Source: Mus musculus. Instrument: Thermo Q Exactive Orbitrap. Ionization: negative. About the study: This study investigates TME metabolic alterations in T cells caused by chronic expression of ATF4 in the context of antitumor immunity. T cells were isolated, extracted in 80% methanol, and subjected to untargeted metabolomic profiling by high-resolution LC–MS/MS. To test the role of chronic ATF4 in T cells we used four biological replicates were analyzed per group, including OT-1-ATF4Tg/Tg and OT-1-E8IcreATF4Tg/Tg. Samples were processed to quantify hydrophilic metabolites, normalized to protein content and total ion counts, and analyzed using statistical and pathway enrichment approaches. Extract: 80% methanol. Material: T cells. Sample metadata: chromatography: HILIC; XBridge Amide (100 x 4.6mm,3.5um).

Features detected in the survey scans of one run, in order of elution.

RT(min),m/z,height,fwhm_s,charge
1.67,150.0673,2.3e5,10,-
1.67,157.0519,2.3e5,7,-
1.67,95.0251,2.2e5,20,-
1.67,163.0625,2.2e5,10,-
1.67,159.0676,2.2e5,10,-
1.67,186.0782,1.9e5,14,-
1.67,118.0410,1.8e5,12,-
1.67,82.0301,1.8e5,15,-
1.67,93.0094,1.8e5,17,-
1.67,149.0469,1.8e5,20,-
1.67,99.0199,1.7e5,27,-
1.67,134.0723,1.6e5,10,-
1.67,205.0728,1.5e5,12,-
1.67,173.0824,1.4e5,15,-
1.67,177.0404,1.3e5,294,-
1.67,105.0457,1.3e5,7,-
1.67,96.0091,1.2e5,27,-
1.67,178.0622,1.2e5,15,-
1.67,222.0982,1.2e5,85,-
1.67,115.0512,1.2e5,22,-
1.67,144.0568,1.1e5,12,-
1.67,175.0625,1.1e5,15,-
1.67,155.0826,1.1e5,39,-
1.67,161.0832,1.1e5,7,-
1.67,152.0465,1.1e5,15,-
1.67,86.0251,1.0e5,21,-
1.67,169.0982,1.0e5,49,-
1.67,172.0629,1.0e5,10,-
1.67,113.0244,1.0e5,62,-
1.67,126.0561,9.3e4,87,-
1.67,193.0720,9.0e4,27,-
1.67,169.0618,8.8e4,27,-
1.67,154.0621,8.7e4,21,-
1.67,187.0724,8.6e4,82,-
1.67,130.0787,8.4e4,15,-
1.67,92.9748,7.9e4,29,-
1.67,150.0310,7.9e4,19,-
1.67,180.0779,7.8e4,17,-
1.67,192.0779,7.6e4,15,-
1.67,123.0201,7.5e4,25,-
1.67,153.0306,7.4e4,25,-
1.67,126.0197,7.3e4,22,-
1.67,167.0461,7.2e4,27,-
1.67,141.0306,7.1e4,29,-
1.67,135.0311,6.7e4,17,-
1.67,213.0888,6.6e4,12,-
1.67,135.0676,6.3e4,10,-
1.67,225.0888,5.9e4,17,-
1.67,186.1136,5.2e4,92,-
1.67,201.1245,5.1e4,27,-
1.67,159.1026,5.1e4,22,-
1.67,190.0724,5.1e4,27,-
1.67,137.0467,5.0e4,19,-
1.67,100.0403,4.8e4,36,-
1.67,108.0566,4.6e4,9,-
1.67,77.0156,4.5e4,32,-
1.67,162.0560,4.4e4,53,-
1.67,152.0023,4.4e4,37,-
1.67,190.1084,4.3e4,22,-
1.67,94.9905,4.3e4,92,-
1.67,179.0938,4.2e4,14,-
1.67,188.0575,4.1e4,14,-
1.67,94.0298,3.9e4,27,-
1.67,260.1614,3.7e4,26,-
1.67,188.0938,3.7e4,10,-
1.67,164.0827,3.6e4,17,-
1.67,199.0726,3.6e4,24,-
1.67,146.0822,3.5e4,39,-
1.67,229.0980,3.5e4,44,-
1.67,158.0726,3.5e4,7,-
1.67,173.1183,3.4e4,90,-
1.67,78.0351,3.2e4,30,-
1.67,195.0874,2.9e4,52,-
1.67,199.0976,2.9e4,27,-
1.67,174.0672,2.7e4,14,-
1.67,176.0464,2.7e4,10,-
1.67,169.0870,2.3e4,15,-
1.70,127.0514,3.4e5,111,-
1.70,113.0357,1.8e5,37,-
1.70,130.0939,1.5e5,44,-
1.70,130.0472,1.4e5,9,-
1.70,147.0452,1.2e5,29,-
1.70,110.0247,1.1e5,46,-
1.70,88.9372,1.1e5,15,-
1.70,155.0462,8.5e4,49,-
1.70,141.0669,8.1e4,37,-
1.70,112.0152,7.6e4,15,-
1.70,181.0618,5.8e4,50,-
1.70,189.0670,5.4e4,31,-
1.70,181.0719,4.5e4,17,-
1.70,145.0407,3.7e4,44,-
1.70,200.1292,3.6e4,12,-
1.70,173.0932,3.2e4,39,-
1.70,170.0461,2.7e4,17,-
1.70,271.1296,2.3e4,17,-
1.73,130.0823,3.6e5,21,-
1.73,89.1129,3.0e5,9,-
1.73,98.0246,2.4e5,34,-
1.73,88.9358,1.6e5,7,-
1.73,197.0931,1.1e5,58,-
